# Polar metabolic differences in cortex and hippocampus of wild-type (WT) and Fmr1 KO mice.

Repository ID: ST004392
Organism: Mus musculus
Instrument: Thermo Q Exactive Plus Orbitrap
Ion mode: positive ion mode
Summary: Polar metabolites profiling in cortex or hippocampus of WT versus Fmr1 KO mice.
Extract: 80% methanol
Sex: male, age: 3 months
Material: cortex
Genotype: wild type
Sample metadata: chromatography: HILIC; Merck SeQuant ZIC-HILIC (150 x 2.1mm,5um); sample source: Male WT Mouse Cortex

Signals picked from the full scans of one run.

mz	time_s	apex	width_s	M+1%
84.045	508	4.5e7	18	4
101.071	508	4.7e6	8	-
86.060	508	2.5e6	6	-
74.097	508	2.1e6	51	-
147.076	509	2.1e8	13	0
130.050	509	1.9e8	16	0
131.053	509	1.0e7	16	13
261.144	509	2.6e6	17	-
522.120	509	1.8e6	11	17
148.080	511	1.2e7	10	11
146.092	511	8.0e6	16	7
148.073	511	1.8e6	16	-
126.017	511	1.3e6	8	-
110.027	511	8.8e5	16	-
501.066	512	4.4e6	11	11
101.071	512	4.1e6	7	-
626.080	512	2.0e6	13	19
376.051	512	1.8e6	11	-
127.021	512	1.5e6	17	-
127.019	512	7.9e5	16	-
126.022	514	1.9e8	17	2
104.071	514	6.2e7	6	-
251.036	514	1.2e7	14	4
108.012	514	4.3e6	17	-
190.071	514	1.2e6	17	-
751.094	514	7.8e5	11	-
148.060	515	2.0e7	6	-
147.072	515	7.2e5	6	-
134.045	516	3.0e6	6	-
86.060	518	4.4e7	7	-
87.044	519	5.1e7	6	-
128.018	519	5.5e6	10	-
102.055	519	4.0e6	10	-
106.050	519	8.9e5	6	-
104.071	521	1.4e8	7	4
523.104	521	1.1e6	11	-
179.048	522	1.9e6	23	-
227.114	524	8.7e6	21	9
233.059	524	8.5e5	21	-
87.044	525	7.3e7	14	-
308.091	525	6.5e7	24	11
88.040	525	3.2e6	11	-
84.045	526	2.3e7	10	-
399.144	526	1.0e7	17	18
118.086	526	3.8e6	31	-
80.050	526	1.1e6	23	-
250.093	526	9.6e5	17	-
104.071	528	1.7e8	14	0
86.061	528	6.0e7	18	5
105.074	528	8.1e6	14	3
156.077	528	6.2e6	11	-
87.044	531	6.7e7	11	4
216.063	531	5.2e6	21	6
184.066	532	3.1e6	10	-
110.071	533	5.5e6	17	-
367.139	533	4.9e6	13	13
106.050	533	1.7e6	16	-
148.054	533	1.1e6	13	-
198.053	533	8.8e5	20	-
184.073	536	3.7e8	23	5
176.055	536	3.3e7	23	-
158.045	536	1.7e7	24	6
125.000	536	2.1e6	23	-
148.055	536	1.4e6	20	-
102.055	538	1.4e7	23	5
262.050	538	4.3e6	28	-
86.097	538	1.4e6	18	-
178.123	538	1.3e6	31	13
185.071	538	1.2e6	23	-
149.064	539	1.1e7	24	2
184.082	539	2.4e6	25	-
184.084	539	9.1e5	24	-
131.034	539	7.2e5	21	-
148.060	540	2.0e8	23	5
84.045	540	4.3e7	13	-
116.034	540	3.4e6	13	-
198.037	540	1.4e6	20	-
149.057	542	8.6e5	20	-
84.045	543	3.8e7	8	-
88.040	543	9.2e6	28	3
223.119	543	2.6e6	17	12
177.059	543	2.0e6	23	-
98.985	543	2.0e6	30	-
148.056	543	1.3e6	6	-
134.045	545	3.4e7	27	4
156.077	545	3.3e7	18	7
176.103	545	5.8e6	20	-
118.061	545	5.3e6	17	4
116.034	545	4.2e6	14	5
88.076	545	2.5e6	45	-
241.129	546	1.5e7	18	11
110.072	546	9.0e6	18	5
159.076	546	6.2e6	16	7
249.054	546	2.0e6	18	8
428.036	547	1.3e7	25	11
162.076	547	3.4e6	17	8
74.024	549	1.7e6	24	-
144.066	549	1.6e6	20	8
132.077	550	5.7e7	6	4
489.114	550	5.7e6	21	18
258.110	550	2.4e6	6	-
162.112	550	9.4e5	11	-
147.076	552	1.2e7	21	6
118.086	552	4.6e6	20	-
276.119	556	2.7e7	17	11
114.066	556	4.4e6	10	-
104.107	556	2.2e6	6	-
185.111	556	7.3e5	9	-
232.129	557	4.8e6	17	9
126.103	557	3.3e6	19	-
212.043	557	3.3e6	20	4
275.052	557	2.4e6	17	9
204.087	557	1.3e6	21	-
138.055	557	8.4e5	20	-
325.043	559	1.8e6	20	12
608.089	559	9.6e5	21	-
205.082	560	7.8e5	16	-
97.029	560	7.6e5	44	-
109.076	562	1.7e6	20	7
192.032	563	3.6e6	23	7
98.985	563	2.6e6	33	-
146.027	563	1.9e6	22	5
277.139	569	2.2e6	19	14
231.098	569	1.3e6	20	10
490.073	573	1.0e6	19	15
137.046	575	4.1e6	22	6
349.054	575	3.4e6	20	11
132.077	576	2.5e7	6	5
283.045	576	3.2e6	17	4
235.092	576	7.9e5	17	-
142.026	578	1.8e7	13	2
247.129	580	9.7e5	17	13
338.076	582	8.5e5	17	-
233.149	583	2.8e6	24	10
144.982	586	1.1e6	14	-
112.051	586	1.0e6	29	-
104.107	589	7.5e6	6	-
132.077	589	3.4e6	6	-
136.062	590	1.7e6	80	-
324.059	592	1.9e6	27	10
233.113	593	4.1e6	21	10
223.075	593	1.7e6	17	8
104.107	596	9.7e7	6	-
437.133	598	2.3e6	19	17
447.067	598	1.3e6	19	14
260.197	599	1.9e6	17	15
132.077	600	7.3e6	49	-
212.095	602	1.1e7	126	-
710.077	602	1.6e6	44	-
709.791	602	1.4e6	43	-
621.569	602	7.5e5	53	-
105.111	603	1.1e7	23	-
621.444	603	1.2e6	46	-
316.079	603	8.7e5	16	-
508.003	605	2.6e6	24	13
203.052	605	2.0e6	14	-
359.085	605	1.9e6	17	13
205.155	605	1.7e6	17	9
104.107	606	2.0e8	10	0
710.364	606	1.0e6	29	-
213.098	606	9.0e5	124	-
621.193	608	9.3e5	36	-
105.104	609	8.1e5	23	-
828.088	609	7.3e5	30	-
405.009	610	2.2e6	20	-
104.111	610	1.3e6	17	-
709.934	612	2.0e6	43	-
621.318	612	1.2e6	40	-
710.220	612	1.1e6	51	-
291.130	612	9.0e5	17	-
104.107	613	1.9e8	13	-
327.080	613	3.7e6	27	-
157.079	615	1.4e6	6	-
343.053	616	1.1e6	24	-
364.065	619	1.4e7	20	10
152.057	619	3.9e6	20	6
631.170	622	1.5e6	20	23
305.098	623	2.4e7	23	12
148.060	623	1.6e7	26	5
350.155	623	7.7e6	20	14
175.144	625	1.7e6	19	8
242.642	625	1.1e6	22	23
287.087	625	1.1e6	24	13
277.103	626	1.3e7	24	12
366.150	626	2.9e6	17	16
261.037	630	2.2e6	30	7
118.086	632	5.6e6	39	-
203.150	638	2.0e6	20	9
157.079	642	1.2e6	7	-
355.019	644	2.6e6	19	8
118.086	646	5.3e6	20	-
613.159	649	1.0e7	20	25
307.083	649	5.0e6	19	22
444.031	665	4.3e6	20	11
132.077	667	1.1e7	6	-
118.086	667	4.4e6	26	-
144.982	667	1.5e6	6	-
988.467	674	1.9e6	23	-
933.609	674	1.9e6	26	101
988.585	676	3.1e6	25	5
933.720	676	2.5e6	23	-
988.702	676	2.5e6	25	-
988.526	676	2.3e6	28	-
933.665	676	2.0e6	28	-
215.016	676	1.5e6	20	7
988.408	676	1.5e6	29	-
884.630	676	1.1e6	26	-
884.788	676	1.0e6	25	-
933.497	676	1.0e6	20	128
988.761	677	2.2e6	22	-
933.553	677	1.3e6	20	176
884.736	677	1.3e6	23	12
934.054	677	1.1e6	22	35
988.349	677	9.6e5	19	-
840.599	677	7.4e5	6	-
840.449	677	7.2e5	17	-
988.820	678	2.1e6	22	-
988.938	678	1.1e6	19	19
988.997	678	7.8e5	25	29
933.831	680	2.1e6	29	-
189.160	681	8.9e6	20	11
988.644	681	2.9e6	25	-
988.879	681	1.8e6	22	-
884.683	681	1.5e6	23	-
884.840	681	9.9e5	22	-
934.109	681	9.6e5	17	-
884.525	681	8.5e5	26	-
464.081	683	2.4e6	20	15
933.776	683	2.1e6	26	-
884.577	683	1.3e6	22	-
157.079	686	1.8e6	6	-
185.111	686	8.7e5	6	-
715.966	692	1.1e6	12	-
716.096	692	9.6e5	13	-
715.902	692	7.3e5	12	-
693.718	693	1.3e6	7	-
739.799	693	1.2e6	9	-
765.273	693	9.7e5	12	-
693.750	693	9.6e5	9	-
693.656	693	8.6e5	9	-
693.562	693	8.1e5	14	-
715.999	693	8.1e5	12	-
765.239	693	8.1e5	9	-
739.932	693	7.9e5	14	-
693.687	693	7.8e5	14	-
672.636	693	7.3e5	19	-
739.899	694	1.0e6	12	-
716.031	694	1.0e6	10	-
716.064	694	9.3e5	9	-
693.530	694	9.0e5	9	-
715.934	694	8.6e5	10	-
765.447	694	7.7e5	14	-
765.411	694	7.3e5	9	-
821.849	694	7.1e5	9	-
765.309	696	1.1e6	10	-
792.712	696	9.4e5	13	-
739.966	696	8.3e5	12	-
739.866	696	7.8e5	12	-
693.623	697	9.9e5	10	-
693.593	697	8.9e5	12	-
739.832	700	7.9e5	16	-
341.003	702	3.0e6	20	6
161.128	705	3.3e6	9	-
161.128	713	5.1e6	17	7
144.102	713	2.7e6	22	7
157.079	715	1.6e6	6	-
523.998	721	1.1e6	22	13
118.086	732	4.0e6	19	-
147.113	742	3.5e6	6	-
147.113	751	1.6e7	9	-
118.086	753	5.0e6	20	-
218.186	753	8.0e5	32	10
157.079	754	2.2e6	6	-
185.111	754	8.2e5	6	-
246.181	756	7.8e6	22	12
169.095	757	8.8e5	25	-
147.113	758	2.1e7	15	7
130.086	758	1.4e7	22	7
84.081	758	7.0e6	22	6
322.077	758	1.6e6	17	14
129.102	760	7.5e5	23	-
191.103	760	7.3e5	22	-
215.154	763	8.0e5	6	-
123.055	769	2.7e6	132	-
175.119	770	2.8e6	6	-
137.071	786	3.2e6	38	-
158.092	790	9.0e5	28	-
175.119	793	5.8e7	16	7
176.116	796	8.8e5	26	-
118.086	798	5.8e6	65	-
183.078	811	2.5e6	338	-
118.086	824	5.5e6	6	-
189.135	824	1.1e6	25	9
118.086	831	6.0e6	16	-
118.086	850	5.7e6	13	-
119.086	856	7.2e5	362	-
113.108	863	1.9e6	179	-
123.055	888	2.6e6	42	-
113.108	894	1.8e6	6	-
119.086	897	8.3e5	22	-
118.086	909	6.3e6	64	-
123.055	909	2.7e6	22	-
113.108	910	2.0e6	22	-
74.097	911	4.3e6	216	-
119.086	911	7.7e5	15	-
88.076	917	3.8e6	220	-
88.076	926	4.0e6	12	-
74.097	928	4.2e6	12	-
118.086	932	7.2e6	25	-
119.086	935	7.6e5	18	-
113.108	936	2.3e6	25	-
123.055	938	2.8e6	25	-
118.086	947	7.2e6	34	-
74.097	947	4.6e6	20	-
113.108	947	2.3e6	23	-
88.076	948	4.1e6	19	-
132.077	948	2.0e6	6	-
119.086	952	7.8e5	16	-
132.077	964	2.8e6	6	-
74.097	968	4.3e6	19	-
123.055	970	3.0e6	34	-
119.086	974	8.5e5	13	-
118.086	982	6.2e6	6	-
119.086	985	7.9e5	12	-
